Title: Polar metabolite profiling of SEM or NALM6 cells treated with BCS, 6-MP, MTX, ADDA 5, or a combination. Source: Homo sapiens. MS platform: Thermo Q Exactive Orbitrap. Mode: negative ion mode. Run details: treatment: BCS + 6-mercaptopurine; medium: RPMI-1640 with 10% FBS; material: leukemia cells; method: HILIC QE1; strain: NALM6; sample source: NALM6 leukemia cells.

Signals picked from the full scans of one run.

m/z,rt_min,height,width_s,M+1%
173.009,6.10,5.5e7,16,-
129.020,6.10,5.4e7,13,6
141.020,6.10,3.4e7,19,7
231.051,6.10,2.8e7,11,11
257.982,6.10,2.5e7,4,12
275.014,6.10,1.8e7,6,-
306.986,6.10,1.7e7,4,12
362.994,6.10,1.6e7,5,-
391.034,6.10,1.5e7,4,11
115.004,6.10,1.5e7,14,-
219.032,6.10,1.3e7,13,-
153.020,6.10,1.2e7,21,-
383.048,6.10,1.2e7,4,14
493.065,6.10,1.0e7,5,17
293.052,6.10,8.7e6,5,14
171.030,6.18,1.2e7,16,-
249.062,6.20,1.2e8,11,10
261.062,6.20,4.2e7,3,11
305.033,6.20,1.9e7,3,9
391.034,6.20,1.2e7,3,14
395.969,6.20,1.0e7,3,-
431.078,6.20,9.7e6,3,20
383.048,6.20,8.2e6,3,13
293.052,6.20,7.5e6,3,16
249.062,6.26,6.9e7,4,-
105.019,6.26,5.2e7,11,-
305.033,6.26,2.1e7,4,9
391.034,6.26,1.4e7,4,14
306.986,6.26,1.1e7,5,-
261.062,6.34,1.6e7,6,10
130.015,6.36,6.3e7,14,4
190.036,6.36,6.0e7,14,-
231.051,6.39,8.7e6,6,10
394.966,6.44,8.0e7,5,16
249.062,6.44,7.2e7,5,10
257.982,6.44,2.2e7,8,14
88.004,6.44,2.2e7,6,-
306.986,6.44,1.3e7,5,13
231.051,6.44,1.1e7,5,9
391.034,6.44,7.5e6,4,-
431.078,6.44,7.5e6,5,19
94.981,6.47,8.9e6,18,-
201.052,6.52,5.1e7,10,7
279.053,6.61,4.7e7,5,-
103.004,6.61,3.9e7,5,-
249.062,6.61,2.2e7,4,9
309.064,6.61,2.0e7,5,-
135.030,6.63,2.5e8,5,-
257.982,6.63,1.1e7,5,-
165.040,6.71,2.0e8,11,5
279.053,6.71,1.3e8,3,-
136.033,6.71,3.6e7,8,-
309.064,6.71,3.6e7,3,9
278.057,6.71,3.2e7,3,-
211.002,6.71,2.7e7,11,-
337.059,6.71,2.7e7,3,11
249.062,6.71,2.3e7,3,-
334.047,6.71,2.0e7,3,-
257.982,6.71,1.9e7,3,-
308.067,6.71,8.9e6,3,-
135.030,6.79,7.8e8,11,-
163.025,6.79,3.7e8,13,6
103.004,6.79,1.2e8,13,3
173.009,6.79,2.1e7,11,7
202.036,6.79,1.1e7,11,-
137.034,6.79,7.5e6,13,-
307.048,6.82,1.5e8,6,10
335.043,6.82,1.1e8,6,10
394.966,6.82,7.7e7,6,15
306.052,6.82,3.8e7,6,-
153.997,6.82,3.2e7,11,11
334.047,6.82,2.7e7,5,-
191.020,6.82,1.2e7,13,-
280.057,6.82,9.9e6,6,24
145.014,6.82,8.6e6,6,-
365.993,6.82,7.8e6,3,11
307.048,6.93,5.3e7,3,10
335.043,6.93,5.0e7,3,10
394.966,6.93,5.0e7,4,15
279.053,6.93,2.9e7,3,9
257.982,6.93,1.4e7,3,14
306.052,6.93,1.3e7,3,-
334.047,6.93,1.3e7,3,-
365.993,6.93,1.2e7,4,-
249.062,6.93,1.1e7,4,-
306.986,6.93,9.1e6,3,-
337.059,6.93,7.5e6,3,11
341.975,6.95,1.9e7,4,-
94.981,6.95,8.6e6,6,-
335.043,7.01,2.0e7,4,-
307.048,7.01,1.5e7,4,-
257.982,7.01,1.3e7,3,-
365.993,7.01,1.2e7,6,-
257.982,7.06,9.3e6,3,-
145.014,7.11,1.4e9,5,6
197.987,7.11,2.8e8,8,7
394.966,7.11,7.9e7,3,15
153.997,7.11,6.1e7,8,-
365.993,7.11,3.1e7,3,15
341.975,7.11,2.5e7,4,11
335.043,7.11,2.4e7,3,-
291.036,7.11,2.1e7,3,10
87.009,7.11,1.4e7,14,-
306.986,7.11,1.4e7,3,13
257.982,7.11,1.3e7,3,14
249.062,7.11,1.3e7,3,9
105.019,7.11,1.1e7,34,-
363.039,7.11,1.0e7,4,11
351.038,7.11,8.2e6,4,7
123.999,7.11,7.7e6,8,-
115.004,7.14,4.7e7,8,-
191.020,7.14,2.7e7,6,-
129.019,7.14,2.0e7,6,-
145.014,7.17,1.2e9,5,7
291.036,7.17,2.0e7,3,10
341.975,7.17,1.5e7,4,13
144.007,7.19,2.1e7,11,-
145.014,7.33,1.8e9,13,6
197.987,7.33,1.0e8,6,8
115.004,7.33,5.6e7,6,-
394.966,7.33,4.4e7,3,14
153.997,7.33,2.8e7,6,-
365.054,7.33,2.0e7,3,14
391.033,7.33,1.3e7,3,14
87.009,7.33,1.3e7,6,-
337.042,7.33,1.0e7,5,14
365.993,7.33,1.0e7,3,15
163.025,7.33,8.1e6,16,6
291.036,7.36,3.1e7,4,11
87.009,7.41,1.4e7,10,-
191.020,7.44,5.4e7,14,-
129.020,7.44,5.2e7,14,-
291.036,7.44,2.3e7,6,10
337.042,7.44,1.3e7,5,14
311.063,7.44,1.2e7,8,11
165.041,7.49,4.7e8,8,6
339.075,7.49,4.9e7,3,10
394.966,7.49,4.7e7,4,15
365.054,7.49,3.3e7,4,12
201.052,7.49,1.6e7,8,-
142.999,7.49,1.3e7,26,-
226.997,7.49,1.2e7,8,-
338.079,7.49,1.1e7,4,-
371.020,7.49,9.3e6,4,-
306.986,7.49,8.4e6,3,12
364.058,7.49,8.2e6,4,-
135.030,7.52,1.4e7,26,-
226.997,7.60,1.4e7,4,9
96.970,7.60,8.8e6,8,-
371.020,7.65,1.0e7,10,15
168.013,7.70,1.0e7,15,-
145.062,7.79,6.2e7,6,5
394.966,7.79,5.3e7,4,14
191.020,7.79,3.8e7,10,-
153.997,7.79,2.5e7,19,-
147.030,7.79,1.4e7,10,5
306.986,7.79,8.8e6,4,-
94.981,7.79,7.9e6,10,-
367.052,7.81,9.6e6,4,-
169.014,7.81,8.6e6,8,8
175.025,7.87,1.3e9,5,-
124.007,7.87,6.8e7,18,-
145.062,7.87,5.5e7,5,-
394.966,7.87,4.9e7,3,14
367.053,7.87,1.8e7,3,13
351.058,7.87,1.4e7,3,-
359.044,7.87,1.1e7,4,-
375.038,7.87,1.0e7,3,14
300.040,7.87,9.8e6,3,-
306.986,7.87,9.4e6,3,10
351.058,7.95,5.1e7,3,-
359.044,7.95,1.9e7,3,-
367.052,7.95,1.4e7,11,-
300.040,7.95,1.3e7,4,9
142.999,8.00,1.1e7,26,-
175.025,8.03,3.0e9,8,7
115.004,8.03,1.2e8,10,4
87.009,8.03,1.9e7,13,-
127.004,8.03,1.2e7,6,-
113.025,8.03,8.3e6,10,-
351.058,8.05,8.0e7,3,14
174.017,8.08,5.8e7,13,-
175.025,8.21,4.1e9,11,7
351.058,8.21,7.0e7,5,14
359.043,8.21,2.6e7,3,11
373.040,8.21,2.0e7,3,-
261.073,8.21,8.6e6,4,7
327.048,8.21,8.3e6,4,12
87.009,8.24,1.9e7,8,-
113.025,8.24,8.3e6,6,-
115.004,8.29,1.2e8,10,4
129.020,8.29,3.0e7,14,5
175.019,8.29,2.3e7,8,-
147.030,8.29,1.8e7,16,4
127.004,8.29,1.6e7,13,-
135.030,8.29,9.4e6,19,9
146.046,8.32,2.5e8,8,5
394.966,8.32,4.7e7,4,16
128.035,8.32,4.7e7,11,5
175.034,8.32,2.3e7,6,-
367.052,8.32,2.2e7,3,12
102.056,8.32,2.1e7,8,4
249.062,8.32,1.4e7,3,11
277.057,8.32,1.3e7,5,15
375.038,8.32,8.8e6,4,18
191.020,8.40,5.0e7,6,6
394.966,8.40,4.2e7,3,14
367.053,8.40,2.5e7,3,13
351.058,8.40,1.7e7,3,14
249.062,8.40,1.6e7,3,9
175.018,8.40,1.4e7,6,-
277.057,8.40,1.1e7,3,-
138.020,8.40,1.1e7,8,-
375.038,8.40,9.8e6,3,14
359.044,8.40,9.1e6,3,13
182.010,8.40,8.1e6,14,-
153.997,8.54,6.2e7,8,-
503.056,8.56,5.3e7,5,20
304.061,8.56,3.8e7,5,11
431.077,8.56,1.6e7,4,17
475.067,8.56,1.1e7,3,19
506.059,8.56,8.9e6,5,19
171.007,8.67,1.9e8,6,3
175.025,8.67,1.3e8,11,-
197.987,8.67,9.3e7,16,8
153.997,8.67,8.4e7,6,-
503.056,8.67,6.5e7,3,21
394.966,8.67,4.1e7,3,16
304.062,8.67,3.9e7,3,10
431.077,8.67,3.4e7,3,19
475.067,8.67,2.6e7,3,20
343.021,8.67,2.0e7,3,7
75.009,8.67,1.6e7,5,4
435.079,8.67,1.4e7,3,15
363.034,8.67,1.2e7,4,10
146.046,8.67,1.1e7,8,-
506.059,8.67,9.6e6,3,17
306.986,8.67,8.4e6,3,13
135.030,8.75,9.7e6,21,-
339.960,8.78,1.5e7,3,-
435.079,8.78,1.0e7,5,17
339.960,8.89,2.0e7,5,13
87.009,8.89,7.9e6,8,-
164.057,8.97,5.5e7,26,-
394.966,8.97,2.7e7,3,15
409.044,8.97,1.8e7,3,14
391.034,8.97,1.3e7,3,14
117.019,8.97,1.1e7,5,-
94.981,8.97,7.9e6,6,-
383.048,8.97,7.8e6,3,13
191.020,9.05,1.5e8,6,7
87.009,9.05,5.4e7,6,3
111.009,9.05,2.9e7,6,-
409.044,9.05,2.1e7,3,12
165.041,9.05,1.7e7,21,5
391.034,9.05,1.7e7,3,13
383.048,9.05,1.3e7,3,15
401.058,9.05,1.2e7,3,-
117.019,9.05,1.1e7,6,-
427.054,9.10,9.1e6,8,-
175.025,9.13,1.8e7,13,-
147.030,9.15,1.9e8,6,6
129.019,9.15,1.6e8,6,5
191.020,9.15,1.6e8,6,6
111.009,9.15,3.5e7,6,6
209.030,9.15,3.3e7,6,8
101.024,9.15,1.8e7,6,5
383.048,9.15,1.6e7,3,12
99.009,9.15,1.5e7,6,3
401.058,9.15,1.5e7,3,15
85.030,9.15,1.4e7,6,4
419.069,9.15,7.5e6,3,12
409.044,9.23,3.6e7,3,14
391.034,9.23,2.6e7,3,15
394.966,9.23,2.1e7,3,14
277.944,9.23,2.1e7,3,7
427.054,9.23,1.6e7,3,12
368.009,9.23,1.4e7,3,13
401.058,9.23,9.0e6,3,-
408.048,9.23,8.5e6,3,-
105.019,9.34,9.0e6,11,-
163.025,9.42,2.0e7,10,6
207.015,9.42,1.6e7,10,7
423.024,9.42,1.5e7,6,13
153.997,9.42,1.1e7,8,-
407.028,9.42,1.1e7,7,14
175.025,9.59,9.0e6,11,-
105.019,9.61,2.8e7,7,4
163.025,9.61,2.3e7,7,5
207.015,9.61,1.4e7,7,6
75.009,9.61,1.4e7,7,-
191.020,9.61,1.3e7,7,6
94.981,9.61,9.4e6,7,-
96.970,9.61,8.2e6,7,-
133.014,9.70,1.4e7,11,4
394.966,9.75,3.0e7,3,15
179.056,9.75,2.5e7,10,6
393.013,9.75,1.6e7,3,13
363.002,9.75,1.5e7,8,11
426.956,9.75,9.7e6,3,17
135.030,9.99,5.5e8,6,5
423.024,9.99,1.9e8,5,14
207.015,9.99,9.9e7,6,7
422.027,9.99,4.4e7,5,-
153.997,9.99,2.5e7,8,-
394.966,9.99,1.8e7,5,14
94.981,9.99,9.3e6,6,-
175.025,9.99,8.9e6,8,-
128.035,10.02,1.1e7,26,5
135.030,10.21,3.1e8,8,-
423.024,10.21,1.4e8,5,13
422.027,10.21,3.4e7,5,-
394.966,10.21,2.0e7,5,16
105.019,10.21,1.6e7,8,-
163.025,10.21,1.1e7,7,6
94.981,10.21,1.1e7,7,-
368.009,10.21,7.8e6,3,14
132.030,10.24,1.1e7,15,5
175.036,10.24,1.0e7,7,4
423.024,10.37,7.1e7,3,-
207.015,10.37,1.8e7,7,-
422.027,10.37,1.7e7,3,-
394.966,10.37,1.6e7,3,16
135.030,10.51,1.2e8,10,5
423.024,10.51,4.5e7,8,13
118.999,10.51,2.5e7,7,3
153.997,10.51,2.2e7,8,5
335.007,10.51,1.9e7,6,10
394.966,10.51,1.8e7,9,14
207.015,10.51,1.3e7,8,6
422.027,10.51,1.0e7,8,-
145.014,10.51,7.5e6,10,6
135.030,10.73,3.1e7,11,4
209.031,10.73,1.8e7,7,-
425.039,10.75,7.5e6,8,14
165.041,10.78,5.9e7,10,5
88.988,10.81,3.6e7,5,5
307.012,10.81,1.5e7,9,8
88.988,10.83,7.3e7,5,2
220.940,10.83,1.3e7,7,3
220.940,10.94,1.4e7,4,3
307.012,10.94,8.9e6,4,-
394.966,11.22,1.5e7,5,-
88.988,11.30,2.6e7,5,-
128.035,11.30,7.7e6,13,-
154.015,11.33,3.4e7,7,6
197.987,11.33,3.0e7,18,8
153.997,11.33,2.8e7,13,5
198.004,11.33,2.1e7,13,7
394.966,11.35,1.9e7,7,14
94.981,11.38,1.0e7,10,-
153.997,11.65,3.9e8,7,6
197.987,11.65,1.7e8,15,8
106.996,11.65,8.8e7,7,7
154.014,11.65,5.0e7,7,6
123.999,11.65,4.8e7,7,6
198.004,11.65,3.5e7,8,8
394.966,11.65,2.6e7,5,17
175.025,11.65,1.1e7,8,7
394.966,11.76,1.2e7,6,14
94.981,11.90,1.0e7,8,-
198.004,11.93,1.5e7,7,-
394.966,11.93,8.1e6,7,15
213.982,11.93,7.5e6,7,7
116.983,11.95,2.3e7,8,-
116.983,12.06,3.4e7,7,-
394.966,12.15,9.6e6,8,15
394.966,12.31,8.6e6,3,16
198.004,12.50,1.9e7,5,-
198.004,12.72,2.6e7,7,-
154.015,12.72,9.5e6,7,-
197.987,12.72,8.0e6,7,8
198.004,12.86,2.6e7,8,8
154.015,12.86,9.8e6,8,-
394.966,12.86,7.9e6,3,16
394.966,13.15,1.0e7,9,15
198.005,13.19,2.1e7,15,8
154.015,13.19,9.8e6,8,6
197.987,13.19,8.0e6,10,7
198.004,13.49,1.2e7,15,8
197.987,13.63,1.3e7,20,7
394.966,13.63,7.7e6,3,15
394.966,14.50,1.3e7,3,-
94.981,14.83,8.7e6,13,-
410.961,15.00,5.6e7,5,16
213.982,15.00,1.8e7,23,7
394.966,15.00,1.4e7,8,15
198.004,15.00,9.3e6,34,9
214.000,15.00,8.1e6,23,-
378.989,15.00,7.9e6,7,16
94.981,15.68,8.2e6,8,-
94.981,16.77,7.9e6,28,-
94.981,17.24,7.7e6,11,-
